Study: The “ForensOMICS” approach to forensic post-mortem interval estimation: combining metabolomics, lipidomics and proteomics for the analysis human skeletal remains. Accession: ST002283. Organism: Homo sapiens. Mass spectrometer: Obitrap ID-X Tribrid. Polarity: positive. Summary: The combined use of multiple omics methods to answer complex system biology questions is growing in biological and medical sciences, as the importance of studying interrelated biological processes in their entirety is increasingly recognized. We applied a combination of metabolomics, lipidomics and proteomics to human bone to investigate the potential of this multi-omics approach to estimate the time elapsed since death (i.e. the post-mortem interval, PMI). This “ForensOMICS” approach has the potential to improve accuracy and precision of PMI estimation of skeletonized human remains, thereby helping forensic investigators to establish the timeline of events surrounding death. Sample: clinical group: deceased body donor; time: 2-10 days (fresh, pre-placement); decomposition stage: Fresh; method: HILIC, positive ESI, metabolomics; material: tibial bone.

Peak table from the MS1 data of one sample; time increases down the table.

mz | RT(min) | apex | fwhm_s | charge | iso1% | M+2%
643.404 | 4.64 | 2.3e5 | 11 | - | - | -
522.999 | 4.64 | 2.1e5 | 8 | - | - | -
858.098 | 4.64 | 2.0e5 | 2 | - | - | -
712.506 | 4.64 | 1.9e5 | 6 | - | - | -
772.612 | 4.64 | 1.7e5 | 10 | - | - | -
307.137 | 4.64 | 1.7e5 | 10 | - | - | -
905.694 | 4.64 | 1.5e5 | 3 | - | - | -
477.309 | 4.64 | 1.5e5 | 3 | - | - | -
300.201 | 4.64 | 1.4e5 | 21 | - | - | -
949.720 | 4.64 | 1.4e5 | 3 | - | - | -
533.339 | 4.64 | 1.4e5 | 3 | - | - | -
842.023 | 4.64 | 1.4e5 | 2 | - | - | -
832.633 | 4.64 | 1.4e5 | 10 | - | - | -
349.183 | 4.64 | 1.4e5 | 3 | - | - | -
696.436 | 4.64 | 1.4e5 | 6 | - | - | -
539.048 | 4.64 | 1.3e5 | 10 | - | - | -
585.333 | 4.64 | 1.3e5 | 7 | - | - | -
616.958 | 4.64 | 1.3e5 | 3 | - | - | -
744.581 | 4.64 | 1.2e5 | 3 | 1 | 49 | -
621.768 | 4.64 | 1.2e5 | 3 | - | - | -
700.554 | 4.64 | 1.2e5 | 3 | - | - | -
865.593 | 4.64 | 1.2e5 | 2 | - | - | -
596.508 | 4.64 | 1.2e5 | 17 | 1 | 35 | -
511.326 | 4.64 | 1.1e5 | 3 | - | - | -
964.711 | 4.64 | 1.1e5 | 3 | 1 | 57 | -
570.456 | 4.64 | 1.1e5 | 7 | - | - | -
740.462 | 4.64 | 1.0e5 | 2 | - | - | -
607.762 | 4.64 | 1.0e5 | 10 | - | - | -
612.502 | 4.64 | 1.0e5 | 6 | - | - | -
721.505 | 4.64 | 1.0e5 | 3 | - | - | -
656.529 | 4.64 | 1.0e5 | 10 | - | - | -
376.159 | 4.64 | 9.5e4 | 5 | - | - | -
577.867 | 4.64 | 9.2e4 | 10 | - | - | -
430.229 | 4.64 | 9.1e4 | 12 | - | - | -
282.107 | 4.64 | 9.1e4 | 6 | - | - | -
343.208 | 4.64 | 8.9e4 | 2 | - | - | -
389.257 | 4.64 | 8.9e4 | 10 | - | - | -
419.189 | 4.64 | 8.4e4 | 10 | - | - | -
209.091 | 4.64 | 8.0e4 | 6 | - | - | -
393.209 | 4.64 | 7.7e4 | 3 | - | - | -
600.466 | 4.64 | 7.4e4 | 4 | - | - | -
345.231 | 4.64 | 7.3e4 | 12 | - | - | -
314.113 | 4.64 | 7.2e4 | 4 | - | - | -
185.091 | 4.65 | 8.6e4 | 10 | - | - | -
112.050 | 4.66 | 1.8e5 | 5 | - | - | -
452.321 | 4.66 | 9.7e4 | 10 | - | - | -
110.071 | 4.66 | 9.0e4 | 2 | - | - | -
170.128 | 4.67 | 4.0e5 | 6 | 1 | 10 | -
173.461 | 4.68 | 2.8e5 | 5 | - | - | -
151.086 | 4.68 | 1.8e5 | 6 | - | - | -
170.092 | 4.68 | 1.5e5 | 9 | - | - | -
582.035 | 4.68 | 1.4e5 | 7 | - | - | -
152.081 | 4.68 | 7.8e4 | 6 | - | - | -
396.185 | 4.68 | 7.3e4 | 13 | - | - | -
324.152 | 4.68 | 7.3e4 | 5 | - | - | -
114.054 | 4.68 | 7.2e4 | 9 | - | - | -
280.126 | 4.69 | 1.7e5 | 6 | - | - | -
208.107 | 4.69 | 7.8e4 | 9 | - | - | -
254.053 | 4.70 | 1.9e5 | 5 | - | - | -
285.155 | 4.70 | 1.4e5 | 10 | - | - | -
165.102 | 4.70 | 1.3e5 | 6 | - | - | -
365.143 | 4.70 | 1.1e5 | 5 | - | - | -
341.181 | 4.70 | 1.1e5 | 7 | 1 | 38 | -
337.148 | 4.70 | 9.6e4 | 13 | - | - | -
456.185 | 4.70 | 8.5e4 | 9 | - | - | -
413.213 | 4.70 | 8.2e4 | 5 | - | - | -
597.749 | 4.70 | 8.1e4 | 8 | - | - | -
524.707 | 4.70 | 7.8e4 | 10 | - | - | -
377.143 | 4.71 | 3.8e5 | 5 | - | - | -
325.232 | 4.71 | 2.1e5 | 12 | - | - | -
687.932 | 4.71 | 1.4e5 | 9 | - | - | -
159.076 | 4.71 | 1.2e5 | 8 | - | - | -
434.202 | 4.71 | 7.2e4 | 9 | - | - | -
171.076 | 4.72 | 1.8e5 | 5 | - | - | -
201.134 | 4.72 | 1.6e5 | 11 | - | - | -
731.958 | 4.72 | 1.5e5 | 6 | - | - | -
292.126 | 4.72 | 1.3e5 | 8 | - | - | -
112.082 | 4.72 | 1.3e5 | 5 | - | - | -
596.376 | 4.72 | 1.3e5 | 10 | - | - | -
284.159 | 4.72 | 1.1e5 | 16 | - | - | -
261.155 | 4.72 | 1.0e5 | 5 | - | - | -
512.414 | 4.72 | 9.6e4 | 3 | - | - | -
141.102 | 4.72 | 9.1e4 | 6 | - | - | -
625.727 | 4.72 | 9.0e4 | 8 | - | - | -
524.450 | 4.72 | 8.9e4 | 6 | - | - | -
315.165 | 4.72 | 8.4e4 | 11 | - | - | -
651.119 | 4.72 | 7.9e4 | 8 | 3 | 80 | -
539.717 | 4.72 | 7.3e4 | 23 | - | - | -
833.636 | 4.72 | 7.3e4 | 9 | - | - | -
454.292 | 4.72 | 7.2e4 | 6 | - | - | -
282.144 | 4.72 | 7.2e4 | 8 | - | - | -
453.245 | 4.72 | 7.2e4 | 16 | - | - | -
363.165 | 4.73 | 2.7e5 | 6 | 1 | 21 | -
378.174 | 4.73 | 1.8e5 | 6 | - | - | -
211.118 | 4.73 | 1.3e5 | 5 | - | - | -
385.148 | 4.73 | 9.1e4 | 6 | - | - | -
492.244 | 4.75 | 3.8e5 | 6 | 1 | 23 | -
468.307 | 4.75 | 1.8e5 | 6 | 1 | 31 | -
300.154 | 4.75 | 1.7e5 | 7 | - | - | -
356.192 | 4.75 | 1.4e5 | 8 | - | - | -
